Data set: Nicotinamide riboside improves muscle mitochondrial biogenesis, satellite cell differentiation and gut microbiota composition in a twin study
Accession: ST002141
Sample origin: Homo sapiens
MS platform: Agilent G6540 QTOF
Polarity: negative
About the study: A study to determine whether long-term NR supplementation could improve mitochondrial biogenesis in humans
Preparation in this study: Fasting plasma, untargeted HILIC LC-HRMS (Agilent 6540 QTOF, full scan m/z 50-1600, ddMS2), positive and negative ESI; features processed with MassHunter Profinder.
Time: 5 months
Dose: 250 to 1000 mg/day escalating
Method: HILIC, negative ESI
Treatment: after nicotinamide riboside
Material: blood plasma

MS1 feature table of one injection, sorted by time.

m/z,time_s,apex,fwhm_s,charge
648.999,113,1.0e3,7,-
354.990,113,9.9e2,10,-
562.995,113,9.4e2,6,-
552.999,113,9.2e2,18,-
585.004,114,1.1e3,15,-
480.308,114,1.1e3,4,-
624.999,114,1.0e3,21,-
602.998,114,1.0e3,6,-
404.996,114,9.6e2,4,-
274.994,114,9.0e2,29,-
212.996,114,9.0e2,6,-
449.000,114,8.9e2,11,-
740.998,114,8.7e2,18,-
360.992,114,8.5e2,4,-
154.995,114,8.3e2,4,-
717.000,114,8.3e2,40,-
609.005,114,8.2e2,10,-
452.995,114,1.3e3,27,-
548.998,114,1.1e3,62,-
519.003,114,1.1e3,7,-
672.998,114,9.5e2,22,-
620.999,114,9.0e2,13,-
791.002,114,8.9e2,15,-
687.005,114,8.5e2,9,-
380.996,115,1.2e3,18,-
454.996,115,1.0e3,6,-
498.998,115,1.0e3,42,-
476.997,115,8.9e2,4,-
622.994,115,9.3e2,13,-
737.004,115,8.4e2,39,-
341.003,116,1.1e3,6,-
755.007,116,9.2e2,6,-
508.996,117,1.1e3,6,-
366.992,117,1.1e3,20,-
348.994,117,1.0e3,23,-
438.997,117,1.0e3,17,-
823.003,117,9.0e2,7,-
192.991,117,8.3e2,29,-
475.000,117,1.1e3,16,-
383.000,117,1.1e3,9,-
486.997,117,9.7e2,13,-
350.995,117,9.2e2,5,-
709.006,117,8.5e2,5,-
526.993,118,1.1e3,19,-
558.996,118,1.1e3,22,-
292.988,118,9.4e2,23,-
721.007,118,8.8e2,10,-
496.996,119,1.2e3,6,-
538.996,119,1.1e3,9,-
455.001,119,1.1e3,4,-
601.000,119,1.0e3,20,-
611.002,119,9.4e2,9,-
646.999,119,9.2e2,13,-
679.003,119,8.6e2,8,-
376.990,119,1.2e3,20,-
468.995,119,1.1e3,41,-
464.999,119,1.1e3,25,-
663.001,119,9.5e2,34,-
306.996,119,9.3e2,11,-
421.004,119,9.0e2,4,-
590.996,119,8.4e2,20,-
584.996,120,1.1e3,16,-
596.997,120,1.0e3,24,-
570.997,120,1.0e3,79,-
536.997,120,1.0e3,31,-
645.000,120,1.0e3,6,-
813.001,120,9.5e2,51,-
236.980,120,8.9e2,24,-
372.994,120,8.8e2,15,-
450.993,120,1.2e3,7,-
589.000,120,1.1e3,8,-
456.997,120,1.0e3,20,-
332.996,120,9.7e2,25,-
312.990,120,9.6e2,65,-
556.989,120,8.5e2,5,-
368.995,121,1.1e3,7,-
825.014,121,9.3e2,6,-
578.994,121,8.8e2,11,-
618.999,121,8.5e2,23,-
113.989,121,8.3e2,12,-
532.996,122,1.1e3,54,-
514.995,122,9.9e2,6,-
430.999,122,9.1e2,6,-
288.996,122,8.9e2,5,-
94.995,122,8.5e2,7,-
627.009,122,8.2e2,3,-
484.996,122,1.1e3,12,1
316.992,122,1.1e3,8,-
554.999,122,9.8e2,31,-
388.993,122,9.5e2,10,-
655.001,122,9.4e2,28,-
574.994,122,9.3e2,7,-
384.998,122,9.2e2,7,-
244.986,123,1.2e3,9,-
426.990,123,1.0e3,25,-
733.002,123,8.7e2,65,-
688.998,123,8.6e2,9,-
438.992,123,9.4e2,9,-
244.990,123,9.3e2,4,-
773.001,123,9.0e2,12,-
795.006,123,8.8e2,23,-
552.999,123,8.8e2,18,-
679.000,123,8.7e2,9,-
644.983,123,8.7e2,2,-
747.004,123,8.3e2,31,-
362.991,124,1.1e3,16,-
386.989,124,8.4e2,9,-
651.002,125,9.8e2,39,-
466.994,125,9.0e2,13,-
442.988,125,8.6e2,10,-
524.991,125,8.5e2,4,-
404.997,126,1.1e3,27,-
506.993,126,1.1e3,20,-
546.999,126,1.0e3,23,-
875.012,126,9.8e2,13,-
785.003,126,8.6e2,13,-
755.012,126,8.6e2,6,-
566.993,126,1.1e3,13,-
444.994,126,1.1e3,27,-
665.001,126,1.1e3,51,-
464.993,126,1.0e3,4,-
633.000,126,9.7e2,11,-
640.997,126,9.0e2,28,-
657.002,126,8.9e2,35,-
378.994,126,8.8e2,17,-
623.000,126,8.6e2,9,-
755.001,126,8.4e2,22,-
302.989,126,8.1e2,25,-
568.997,127,1.1e3,9,-
228.992,127,9.5e2,9,-
424.991,127,9.4e2,15,-
446.996,127,9.3e2,22,-
394.986,127,9.2e2,13,-
484.992,127,8.8e2,16,-
647.004,127,8.6e2,15,-
667.000,127,8.4e2,44,-
630.992,128,9.3e2,9,-
771.009,128,8.4e2,12,-
244.990,128,1.1e3,3,-
572.994,128,9.8e2,17,-
617.000,128,9.6e2,32,-
829.009,128,8.8e2,7,-
613.005,128,8.6e2,6,-
503.002,129,1.2e3,4,-
368.990,129,1.1e3,7,-
292.987,129,1.1e3,13,-
280.986,129,8.9e2,5,-
490.990,129,8.4e2,6,-
414.999,130,9.9e2,17,-
625.001,130,9.7e2,13,-
370.996,130,1.1e3,30,-
706.999,130,9.7e2,35,-
701.006,130,9.1e2,11,-
781.003,130,8.7e2,27,-
480.992,131,1.2e3,13,-
579.000,131,9.6e2,21,-
452.990,131,8.9e2,4,-
455.002,131,8.6e2,6,-
620.996,131,8.3e2,7,-
699.003,131,1.0e3,20,-
450.996,131,9.2e2,12,-
660.997,131,9.1e2,7,-
697.002,131,8.9e2,45,-
339.004,131,8.6e2,5,-
851.012,131,8.2e2,17,-
610.995,132,8.4e2,17,-
598.998,133,1.0e3,62,-
637.005,133,9.2e2,17,-
334.988,133,9.1e2,6,-
346.997,133,8.6e2,6,-
513.000,133,8.3e2,15,-
364.991,133,8.2e2,9,-
244.986,133,1.2e3,7,-
372.999,133,1.2e3,10,-
480.999,133,1.0e3,6,-
565.002,133,9.0e2,9,-
333.000,133,8.9e2,4,-
704.991,133,8.7e2,12,-
436.992,134,1.1e3,9,-
426.994,134,1.0e3,5,-
632.998,134,9.6e2,17,-
588.991,134,9.6e2,7,-
514.995,134,9.3e2,9,-
505.001,134,1.3e3,26,-
500.995,134,1.3e3,33,-
537.002,134,1.0e3,7,-
336.994,134,9.7e2,16,-
585.003,134,9.6e2,6,-
252.990,134,9.0e2,4,-
250.993,134,8.6e2,23,-
572.990,134,8.6e2,6,-
474.991,135,1.2e3,20,-
356.992,135,1.2e3,8,-
530.999,135,1.0e3,33,-
525.002,135,9.8e2,9,-
338.994,135,9.2e2,6,-
592.998,135,9.1e2,31,-
334.994,135,9.0e2,7,-
470.997,136,1.1e3,31,-
508.994,136,1.1e3,23,-
